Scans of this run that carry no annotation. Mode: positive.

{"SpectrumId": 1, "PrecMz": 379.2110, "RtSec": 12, "peakList": {"149.0224": 170,"154.9339": 52,"172.9433": 156,"196.9404": 70,"214.9531": 999,"232.9646": 231,"256.9650": 281,"256.9950": 89,"257.9689": 41,"258.9429": 93,"258.9633": 103,"274.9802": 125,"275.0101": 128,"318.9785": 103,"319.0006": 60,"319.0227": 54,"319.1498": 53,"336.9538": 62}}

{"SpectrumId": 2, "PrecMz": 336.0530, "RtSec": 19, "peakList": {"71.0340": 123,"88.0597": 104,"177.0340": 999,"194.0607": 27,"230.0343": 52,"283.0320": 39,"283.0481": 35}}

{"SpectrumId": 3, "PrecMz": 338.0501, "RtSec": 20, "peakList": {"71.0381": 161,"73.0352": 49,"88.0649": 146,"90.0609": 55,"105.0907": 45,"124.0386": 30,"141.0665": 34,"162.0532": 24,"177.0429": 839,"179.0395": 999,"194.0732": 24,"196.0690": 24,"230.0463": 36,"232.0435": 73,"283.0537": 34,"285.0461": 174}}

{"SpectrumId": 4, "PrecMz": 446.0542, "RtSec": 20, "peakList": {"88.0648": 67,"177.0432": 631,"179.0398": 999,"181.0365": 173,"196.0664": 82,"230.0482": 57,"232.0418": 114,"234.0417": 73,"283.0496": 116,"285.0468": 487,"287.0431": 300,"287.0637": 61,"336.0558": 66,"338.0497": 340,"340.0482": 491,"391.0571": 67,"393.0517": 83,"446.0595": 58}}

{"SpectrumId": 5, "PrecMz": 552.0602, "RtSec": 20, "peakList": {"177.0432": 314,"179.0406": 283,"283.0504": 238,"285.0466": 439,"287.0452": 223,"336.0519": 314,"337.0509": 123,"338.0503": 999,"339.0496": 204,"340.0481": 470,"391.0517": 378,"392.0531": 159,"393.0496": 288,"444.0560": 328,"445.0557": 187,"446.0536": 446,"448.0543": 145,"499.0603": 212}}

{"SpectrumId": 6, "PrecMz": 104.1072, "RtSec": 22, "peakList": {"58.0643": 396,"59.0718": 30,"60.0801": 434,"104.1040": 999}}

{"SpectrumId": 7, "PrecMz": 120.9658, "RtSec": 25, "peakList": {"53.0033": 82,"53.0115": 34,"61.0407": 578,"61.0676": 819,"77.0375": 101,"79.0548": 27,"79.0756": 55,"79.9927": 307,"120.9689": 999}}

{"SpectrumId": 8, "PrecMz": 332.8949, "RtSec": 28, "peakList": {"136.9400": 999,"234.9169": 819,"332.8950": 237}}

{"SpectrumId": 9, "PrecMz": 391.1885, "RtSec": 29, "peakList": {"78.9561": 17,"112.8949": 31,"113.1315": 13,"121.0022": 21,"136.9392": 14,"149.0242": 116,"164.9923": 27,"283.1609": 10,"292.8755": 47,"293.1019": 25,"309.1519": 12,"309.2505": 12,"331.1170": 17,"337.2509": 9,"355.2654": 33,"359.2016": 13,"373.2647": 17,"391.1866": 999}}

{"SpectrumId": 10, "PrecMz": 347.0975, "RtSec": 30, "peakList": {"120.9665": 999,"121.0639": 21,"133.0997": 22,"265.1584": 26,"265.2005": 24,"287.0768": 814,"311.2028": 27,"329.2117": 95,"347.0941": 367}}

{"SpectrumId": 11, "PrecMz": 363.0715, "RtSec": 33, "peakList": {"136.9406": 999,"303.0513": 272,"303.1344": 31,"363.0723": 81}}

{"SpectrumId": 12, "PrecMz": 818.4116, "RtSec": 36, "peakList": {"119.0857": 110,"135.0805": 27,"281.1377": 59,"387.1796": 236,"404.2063": 137,"415.2111": 999,"432.2379": 513,"818.4064": 212}}

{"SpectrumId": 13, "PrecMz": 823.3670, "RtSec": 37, "peakList": {"409.1617": 196,"437.1924": 999,"453.1666": 194,"823.3625": 288}}

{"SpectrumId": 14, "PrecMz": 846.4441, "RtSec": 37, "peakList": {"119.0863": 133,"135.0809": 51,"281.1387": 118,"295.1177": 33,"397.2007": 32,"413.8837": 20,"415.2101": 999,"432.2366": 420,"846.4374": 147}}

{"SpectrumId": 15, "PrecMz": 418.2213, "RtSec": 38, "peakList": {"91.0581": 15,"117.0721": 19,"119.0863": 529,"120.0901": 450,"121.0917": 145,"122.0950": 28,"135.0793": 36,"136.0818": 27,"137.0843": 15,"267.1196": 69,"282.1419": 26,"284.1430": 15,"383.2201": 30,"383.3416": 15,"387.1714": 20,"400.1909": 31,"401.1854": 15,"418.2180": 999}}

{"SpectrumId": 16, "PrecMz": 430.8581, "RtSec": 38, "peakList": {"105.0657": 77,"119.0872": 178,"133.0645": 999,"135.0796": 161,"151.0739": 139,"297.1317": 403,"414.2311": 154,"415.2063": 384,"415.2247": 102}}

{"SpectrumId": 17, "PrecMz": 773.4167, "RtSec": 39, "peakList": {"416.2109": 23,"437.1946": 174,"453.1671": 999,"454.1711": 73,"455.1630": 151}}

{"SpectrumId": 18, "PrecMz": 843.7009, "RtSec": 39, "peakList": {"428.1382": 47,"429.2133": 30,"429.3274": 24,"453.1665": 999,"454.1649": 55,"455.1673": 188,"456.1727": 199,"457.1688": 91}}

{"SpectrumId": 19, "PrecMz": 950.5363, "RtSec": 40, "peakList": {"184.0726": 42,"437.1907": 96,"453.1631": 72,"453.1811": 49,"454.1635": 47,"500.3177": 41,"518.3215": 999,"535.1647": 43,"535.3202": 37,"536.3347": 924,"950.5347": 219}}

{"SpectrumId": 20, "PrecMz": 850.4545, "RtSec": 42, "peakList": {"119.0853": 216,"120.0884": 100,"135.0801": 60,"282.1440": 58,"415.2088": 518,"416.2137": 833,"417.2180": 999,"418.2201": 811,"419.2237": 386,"432.2387": 279,"433.2395": 449,"434.2443": 524,"435.2453": 467,"436.2497": 190,"437.1898": 56,"453.1680": 87,"454.1691": 49,"850.4540": 794}}

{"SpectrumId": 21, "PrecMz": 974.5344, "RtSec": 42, "peakList": {"184.0717": 41,"542.3233": 738,"560.3330": 999,"974.5415": 147}}

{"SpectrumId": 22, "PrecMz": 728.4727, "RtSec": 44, "peakList": {"119.0857": 118,"135.0805": 33,"281.1368": 70,"415.2111": 999,"416.2153": 22,"432.2373": 404,"728.4722": 30}}

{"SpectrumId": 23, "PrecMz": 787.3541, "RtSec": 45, "peakList": {"372.2310": 36,"373.1528": 555,"373.2383": 40,"415.2049": 50,"416.2251": 44,"432.2344": 22,"437.1915": 148,"449.1603": 20,"453.1651": 999,"455.1651": 35,"467.1852": 134,"491.1215": 22,"727.3835": 43,"749.4009": 25,"751.4091": 31,"787.3535": 461}}

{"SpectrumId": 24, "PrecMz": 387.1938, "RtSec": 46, "peakList": {"83.0499": 43,"105.0716": 20,"175.0143": 377,"227.0453": 28,"231.0779": 57,"258.0616": 36,"275.0664": 112,"313.1187": 85,"314.1225": 311,"331.1285": 931,"370.1845": 429,"387.1924": 999}}

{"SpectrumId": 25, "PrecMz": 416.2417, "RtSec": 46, "peakList": {"91.0547": 24,"107.0861": 29,"119.0857": 999,"120.0890": 606,"133.0648": 29,"135.0802": 115,"136.0830": 69,"281.1364": 25,"282.1415": 42}}

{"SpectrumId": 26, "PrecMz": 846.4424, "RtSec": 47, "peakList": {"119.0855": 93,"135.0801": 26,"281.1382": 69,"415.2104": 999,"432.2370": 279,"846.4409": 106}}

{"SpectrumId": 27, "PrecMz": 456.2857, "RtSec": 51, "peakList": {"59.0636": 99,"71.0843": 21,"88.1126": 520,"156.1377": 29,"177.1089": 39,"230.2530": 24,"241.1511": 24,"318.1840": 28,"327.2001": 39,"385.3068": 23,"403.3161": 59,"439.3382": 66,"454.7057": 58,"456.2852": 999}}

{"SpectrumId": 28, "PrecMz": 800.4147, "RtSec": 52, "peakList": {"119.0856": 101,"135.0805": 20,"281.1384": 54,"313.1203": 119,"369.1812": 549,"386.2092": 256,"415.2111": 999,"432.2361": 266,"453.1680": 63,"454.1687": 70,"800.4170": 189}}

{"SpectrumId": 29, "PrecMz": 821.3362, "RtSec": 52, "peakList": {"407.1360": 158,"407.1820": 243,"437.1927": 355,"453.1664": 999}}

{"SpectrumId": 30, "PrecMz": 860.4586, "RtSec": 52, "peakList": {"119.0847": 120,"133.0999": 52,"281.1413": 71,"295.1548": 42,"415.2120": 363,"429.2282": 999,"429.2930": 40,"432.2408": 124,"445.2585": 41,"446.2509": 619,"453.1638": 81,"454.1671": 128,"455.1627": 41,"455.2506": 37,"540.2931": 50,"800.3857": 30,"842.5096": 44,"860.4477": 247}}

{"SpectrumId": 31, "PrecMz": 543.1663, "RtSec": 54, "peakList": {"184.0734": 200,"185.0761": 41,"414.0594": 20,"437.1976": 26,"469.1127": 56,"470.1179": 89,"470.1493": 10,"483.1727": 11,"487.1050": 500,"525.1769": 22,"525.3166": 22,"525.8997": 11,"526.1834": 209,"543.1678": 999}}

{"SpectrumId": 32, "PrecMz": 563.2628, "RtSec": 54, "peakList": {"59.0622": 126,"149.1277": 7,"199.0384": 8,"397.1718": 8,"416.2244": 6,"441.1714": 21,"441.2025": 8,"459.1961": 24,"485.1880": 11,"485.2144": 6,"503.1316": 32,"503.2058": 28,"507.1838": 11,"527.0887": 7,"545.3380": 25,"561.4686": 19,"563.2626": 999}}

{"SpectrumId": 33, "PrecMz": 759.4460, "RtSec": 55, "peakList": {"345.2388": 72,"399.1977": 56,"400.1988": 55,"416.2189": 38,"437.1479": 21,"437.1933": 999,"438.1970": 121,"439.1992": 87}}

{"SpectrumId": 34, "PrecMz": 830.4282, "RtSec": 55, "peakList": {"119.0856": 123,"135.0805": 26,"263.1268": 29,"279.1206": 21,"281.1391": 83,"343.1308": 130,"397.2018": 56,"398.2049": 81,"399.1944": 681,"399.2502": 31,"414.2262": 58,"415.2126": 999,"416.2213": 411,"432.2386": 363,"433.2396": 22,"437.1940": 21,"830.4283": 348}}

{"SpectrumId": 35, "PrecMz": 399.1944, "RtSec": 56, "peakList": {"83.0504": 44,"119.0857": 122,"129.0719": 28,"175.0154": 60,"199.0750": 33,"227.0453": 102,"235.1450": 35,"283.1105": 42,"287.0680": 227,"299.1641": 26,"338.9706": 40,"343.1308": 999,"382.2496": 20,"399.1933": 813}}

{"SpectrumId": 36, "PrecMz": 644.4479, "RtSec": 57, "peakList": {"163.0770": 22,"230.2474": 999,"239.1548": 27,"415.2012": 23,"454.3636": 25,"459.2731": 37,"571.1378": 48,"584.2288": 21,"609.4553": 28,"627.1949": 186,"644.4484": 596}}

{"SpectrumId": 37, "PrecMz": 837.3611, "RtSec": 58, "peakList": {"415.2076": 21,"422.2288": 42,"423.1571": 771,"423.2113": 42,"425.1632": 21,"433.2341": 21,"433.2542": 28,"435.1535": 21,"437.2018": 64,"438.1969": 39,"439.1740": 64,"439.2029": 57,"453.1643": 999,"495.2127": 978,"495.2572": 38,"837.3595": 290}}

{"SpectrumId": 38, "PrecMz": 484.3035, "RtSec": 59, "peakList": {"88.0809": 32,"88.1129": 508,"100.1143": 50,"133.0874": 38,"177.1085": 18,"283.0281": 23,"283.1712": 75,"327.2049": 34,"345.2093": 26,"395.3258": 27,"411.0939": 31,"424.2935": 21,"431.3464": 43,"449.3026": 44,"449.3714": 55,"466.2619": 22,"467.3650": 59,"484.3059": 999}}

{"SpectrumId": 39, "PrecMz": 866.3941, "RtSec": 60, "peakList": {"415.2085": 537,"435.1719": 275,"450.1497": 311,"451.1594": 560,"451.1803": 342,"454.1662": 999,"468.2962": 713,"468.3135": 381,"469.3019": 698,"470.3039": 445,"481.1752": 482,"482.1939": 579,"495.2089": 391,"496.2191": 294,"542.3135": 307,"543.1650": 307,"806.4575": 500,"866.3936": 647}}

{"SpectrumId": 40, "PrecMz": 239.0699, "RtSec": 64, "peakList": {"59.0544": 205,"77.0411": 235,"100.9795": 149,"105.0348": 417,"119.0863": 130,"155.0871": 259,"163.0759": 999,"195.1299": 124,"203.1388": 85,"221.1870": 132,"221.2018": 132,"222.1758": 177,"224.1439": 133,"239.0659": 367}}

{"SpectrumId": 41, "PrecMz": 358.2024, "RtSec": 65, "peakList": {"91.0560": 55,"119.0866": 50,"149.0227": 59,"173.1315": 63,"179.1087": 43,"196.9202": 65,"256.9626": 137,"265.0567": 48,"274.9747": 77,"285.1208": 166,"309.2082": 115,"313.1449": 168,"323.2169": 103,"341.0939": 999,"341.1739": 70,"341.2047": 86,"341.2717": 63,"341.3603": 47}}

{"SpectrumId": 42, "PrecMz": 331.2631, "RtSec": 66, "peakList": {"65.0398": 27,"91.0548": 835,"92.0581": 434,"105.0675": 22,"133.1015": 22,"149.0224": 999,"150.0262": 705,"205.0858": 229,"206.0891": 325,"239.0694": 25,"240.0721": 67,"261.1780": 23,"295.2256": 27,"296.2314": 29,"313.1500": 35,"313.2553": 24,"314.1467": 993,"331.2604": 303}}

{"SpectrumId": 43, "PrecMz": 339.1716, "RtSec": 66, "peakList": {"98.9757": 265,"128.0637": 72,"129.0619": 40,"129.0751": 160,"130.9310": 40,"133.0649": 41,"158.9953": 795,"177.0033": 47,"177.0461": 62,"219.0177": 423,"219.0572": 182,"227.0494": 653,"237.0214": 127,"256.9655": 56,"278.9490": 157,"279.0711": 186,"283.1082": 999,"339.1725": 419}}

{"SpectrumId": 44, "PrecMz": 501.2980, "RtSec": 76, "peakList": {"59.0638": 166,"102.1291": 71,"103.1306": 29,"184.0710": 17,"384.2347": 12,"470.7384": 27,"471.2346": 93,"501.2962": 999}}

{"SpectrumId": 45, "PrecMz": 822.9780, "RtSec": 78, "peakList": {"104.1079": 32,"133.0886": 13,"184.0751": 14,"424.3369": 41,"502.3270": 14,"520.3395": 39,"526.3315": 13,"539.3146": 13,"551.3171": 52,"558.3047": 16,"560.3013": 26,"563.3130": 25,"563.3265": 12,"566.3240": 24,"567.3119": 11,"582.2802": 24,"637.3967": 38,"822.9745": 999}}

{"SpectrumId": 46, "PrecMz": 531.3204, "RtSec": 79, "peakList": {"86.0979": 30,"104.1081": 112,"125.0012": 30,"184.0730": 209,"240.1052": 39,"303.2149": 54,"307.2602": 20,"337.2759": 47,"443.2612": 34,"475.1255": 40,"483.2455": 301,"486.2718": 60,"486.2921": 20,"502.3255": 279,"520.3354": 827,"520.3947": 23,"522.3234": 39,"531.3249": 999}}

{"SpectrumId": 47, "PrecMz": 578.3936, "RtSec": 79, "peakList": {"104.1084": 23,"184.0737": 133,"451.1675": 30,"502.3282": 60,"520.3397": 999,"561.2740": 27,"578.3891": 117}}

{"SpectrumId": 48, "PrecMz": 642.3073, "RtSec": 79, "peakList": {"86.1003": 11,"104.1072": 32,"184.0733": 9,"236.9865": 8,"282.0406": 9,"296.0587": 20,"343.1963": 119,"399.2237": 10,"463.2014": 13,"467.1827": 22,"479.1862": 66,"523.2034": 8,"523.2251": 13,"526.2473": 39,"526.2669": 66,"582.2845": 286,"625.2502": 32,"642.3088": 999}}

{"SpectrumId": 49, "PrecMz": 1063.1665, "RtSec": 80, "peakList": {"104.1074": 14,"184.0744": 23,"483.2525": 12,"484.2479": 11,"502.3279": 16,"520.3391": 197,"526.3309": 18,"534.3549": 8,"535.3627": 8,"542.3229": 32,"543.3282": 29,"544.3399": 189,"623.4481": 16,"647.4514": 9,"1039.6689": 27,"1040.6722": 18,"1061.6439": 32,"1063.1581": 999}}

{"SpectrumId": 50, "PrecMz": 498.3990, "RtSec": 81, "peakList": {"89.0609": 51,"124.9987": 15,"133.0862": 84,"177.1123": 46,"184.0725": 195,"185.0769": 86,"186.0779": 75,"221.1372": 15,"239.1473": 11,"243.2342": 14,"265.1661": 12,"309.1800": 10,"327.1998": 333,"372.9793": 9,"480.3376": 19,"481.2001": 29,"481.3713": 299,"498.3990": 999}}

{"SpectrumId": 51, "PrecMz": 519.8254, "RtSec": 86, "peakList": {"86.0968": 47,"104.1076": 209,"124.9997": 56,"184.0728": 999,"258.1096": 25,"314.2794": 28,"337.2751": 44,"443.2669": 31,"460.2488": 84,"502.3273": 410,"519.8238": 59}}

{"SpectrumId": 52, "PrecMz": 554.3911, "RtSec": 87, "peakList": {"184.0727": 439,"478.3262": 41,"496.3371": 999,"554.3829": 165}}

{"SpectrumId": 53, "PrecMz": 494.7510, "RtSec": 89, "peakList": {"86.0965": 62,"88.1088": 51,"88.1254": 38,"104.1089": 307,"124.9994": 92,"184.0731": 999,"311.2550": 96,"453.1545": 58,"476.3067": 366,"476.3208": 119,"476.3309": 30}}

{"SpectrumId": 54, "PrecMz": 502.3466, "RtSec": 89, "peakList": {"89.0585": 7,"121.0643": 8,"131.0078": 11,"133.0846": 12,"165.0909": 10,"177.1116": 9,"209.1163": 9,"247.2065": 14,"291.2332": 23,"313.2722": 117,"319.2794": 34,"359.2054": 53,"443.2718": 236,"484.2761": 11,"485.2820": 16,"485.3454": 131,"500.7395": 8,"502.3498": 999}}

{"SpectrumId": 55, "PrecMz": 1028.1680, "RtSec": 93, "peakList": {"104.1059": 9,"184.0733": 20,"478.3212": 27,"496.3392": 171,"510.3539": 10,"518.3116": 7,"518.3320": 15,"546.3618": 7,"599.4376": 9,"807.4075": 7,"910.5262": 8,"991.6688": 251,"992.6403": 8,"1013.6308": 22,"1013.6686": 18,"1014.6638": 33,"1024.8480": 30,"1028.1632": 999}}

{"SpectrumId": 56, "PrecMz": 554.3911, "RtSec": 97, "peakList": {"104.1070": 31,"184.0724": 136,"478.3284": 64,"496.3383": 999,"554.3892": 111}}

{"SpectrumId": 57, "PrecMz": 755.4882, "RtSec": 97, "peakList": {"104.1070": 79,"184.0725": 103,"313.2720": 18,"386.0636": 18,"459.2481": 182,"460.2520": 55,"478.3256": 70,"479.3298": 39,"496.3370": 689,"497.3414": 248,"507.8232": 22,"518.3197": 700,"519.3256": 284,"599.2878": 15,"753.0487": 15,"755.4892": 999}}

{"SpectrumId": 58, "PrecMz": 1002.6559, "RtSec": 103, "peakList": {"104.1063": 23,"184.0696": 12,"478.3190": 31,"496.3375": 146,"518.3065": 22,"522.3601": 103,"523.3618": 34,"523.3820": 19,"534.2764": 15,"544.3434": 28,"545.3356": 22,"560.3094": 43,"754.9991": 27,"775.9704": 29,"991.6664": 70,"991.7117": 12,"999.4391": 14,"1002.6541": 999}}

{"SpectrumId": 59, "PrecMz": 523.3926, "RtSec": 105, "peakList": {"86.0975": 47,"104.1081": 251,"105.1109": 73,"124.9999": 73,"166.0629": 23,"184.0733": 999,"185.0763": 347,"258.1102": 25,"340.2934": 62,"446.2752": 32,"505.3478": 621,"521.6805": 69}}

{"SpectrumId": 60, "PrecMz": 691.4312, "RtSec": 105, "peakList": {"72.0801": 7,"104.1144": 8,"124.9942": 31,"184.0740": 174,"185.0792": 26,"327.2178": 122,"485.2462": 24,"497.3509": 48,"522.3638": 61,"523.3578": 12,"539.2972": 28,"539.3214": 72,"691.4346": 999}}

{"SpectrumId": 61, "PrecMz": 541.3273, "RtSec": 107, "peakList": {"86.0980": 9,"104.1068": 116,"162.9452": 8,"184.0728": 13,"240.0966": 15,"321.2126": 20,"339.2863": 26,"445.2690": 11,"457.2032": 36,"475.2047": 8,"501.2325": 18,"502.7869": 7,"504.2698": 22,"504.3406": 124,"511.7879": 50,"539.5906": 8,"539.6310": 11,"541.3278": 999}}

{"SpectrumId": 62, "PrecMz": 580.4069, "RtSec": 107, "peakList": {"104.1067": 24,"184.0725": 123,"504.3430": 69,"522.3533": 999,"580.4057": 137}}

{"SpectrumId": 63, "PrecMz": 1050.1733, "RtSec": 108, "peakList": {"104.1078": 22,"469.2875": 12,"510.3470": 6,"527.3397": 7,"528.3591": 60,"536.3636": 10,"544.3284": 13,"560.3110": 34,"561.3094": 13,"789.0101": 12,"789.4791": 12,"989.6127": 22,"1044.6895": 14,"1046.7537": 14,"1050.1763": 999}}

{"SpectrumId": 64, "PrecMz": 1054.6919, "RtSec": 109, "peakList": {"104.1076": 6,"522.3551": 151,"532.3562": 5,"533.3393": 15,"536.3611": 8,"544.3300": 20,"545.3453": 17,"1006.5895": 6,"1043.6990": 59,"1044.7092": 6,"1054.6866": 999}}

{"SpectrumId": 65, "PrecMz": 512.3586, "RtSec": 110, "peakList": {"86.0986": 18,"89.0611": 15,"104.1068": 19,"105.1098": 12,"125.0000": 20,"133.0865": 19,"177.1096": 22,"184.0741": 312,"185.0767": 132,"186.0781": 104,"327.2015": 92,"494.3534": 52,"495.3926": 59,"510.7383": 9,"512.3595": 999}}

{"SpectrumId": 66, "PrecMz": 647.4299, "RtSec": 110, "peakList": {"184.0734": 179,"185.0788": 50,"343.1943": 999,"361.2044": 39,"367.1920": 21,"464.3211": 30,"485.2619": 36,"612.3578": 22}}

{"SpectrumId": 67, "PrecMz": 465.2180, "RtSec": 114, "peakList": {"119.0844": 99,"131.0863": 31,"145.1019": 35,"149.0500": 31,"165.0453": 29,"167.0645": 63,"197.0723": 107,"220.1253": 330,"223.1480": 136,"225.0658": 77,"235.1473": 999,"237.1635": 247,"281.1057": 145,"299.1206": 48,"313.1291": 81,"313.1459": 41,"331.1469": 550,"465.2218": 213}}

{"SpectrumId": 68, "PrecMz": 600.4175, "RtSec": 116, "peakList": {"104.1099": 35,"184.0724": 143,"219.1746": 22,"319.1947": 970,"320.1968": 999,"337.2040": 216,"338.2085": 321,"364.1815": 49,"365.1882": 21,"415.2556": 77,"478.1965": 27,"482.3581": 24,"526.3297": 21,"527.2866": 87,"527.3103": 24,"541.2964": 27,"544.3386": 644,"565.4348": 23}}

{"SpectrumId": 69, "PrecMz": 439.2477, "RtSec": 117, "peakList": {"263.1270": 22,"267.2865": 25,"319.1941": 999,"337.2039": 216,"379.2165": 224,"439.2444": 159}}

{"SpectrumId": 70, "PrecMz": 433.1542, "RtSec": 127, "peakList": {"57.0721": 24,"147.0209": 14,"147.1153": 54,"151.0139": 11,"159.0786": 22,"193.0403": 11,"205.0410": 14,"213.1622": 14,"215.1409": 55,"223.0507": 110,"243.1725": 16,"244.9957": 60,"271.2043": 73,"279.1137": 105,"321.0270": 151,"335.1749": 159,"377.0898": 281,"433.1520": 999}}

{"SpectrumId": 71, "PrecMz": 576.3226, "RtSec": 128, "peakList": {"88.1125": 279,"119.0845": 80,"133.0634": 19,"184.0684": 7,"235.1469": 6,"263.1266": 34,"307.1146": 9,"307.1256": 7,"397.1972": 41,"411.1789": 16,"433.1488": 9,"520.3359": 13,"531.2728": 204,"576.3220": 999}}

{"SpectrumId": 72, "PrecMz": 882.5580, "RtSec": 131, "peakList": {"133.0886": 21,"195.1220": 288,"377.3251": 490,"394.3517": 999,"531.2803": 40,"532.2738": 24,"546.3571": 25,"549.3024": 29,"550.3046": 21,"570.2371": 25,"822.5596": 39,"823.4359": 25,"882.5500": 406}}

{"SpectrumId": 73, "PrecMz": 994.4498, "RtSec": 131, "peakList": {"377.0880": 220,"433.1528": 625,"489.2144": 999,"506.2440": 290,"546.3455": 34,"865.2605": 23,"865.3112": 149,"921.3531": 69,"921.3882": 39,"976.5402": 28,"977.3804": 23,"977.4249": 151,"977.4850": 24,"994.4457": 366}}

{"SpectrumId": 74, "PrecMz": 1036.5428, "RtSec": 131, "peakList": {"119.0858": 37,"263.1272": 21,"397.2031": 65,"411.1790": 34,"531.2728": 999,"548.2974": 427}}

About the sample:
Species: Rattus norvegicus
This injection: method: reversed phase LC-QTOF; material: plasma; feeding state: Fed; genotype: high capacity runner; treatment: caloric restriction 40%; time: 52 weeks of diet
Project: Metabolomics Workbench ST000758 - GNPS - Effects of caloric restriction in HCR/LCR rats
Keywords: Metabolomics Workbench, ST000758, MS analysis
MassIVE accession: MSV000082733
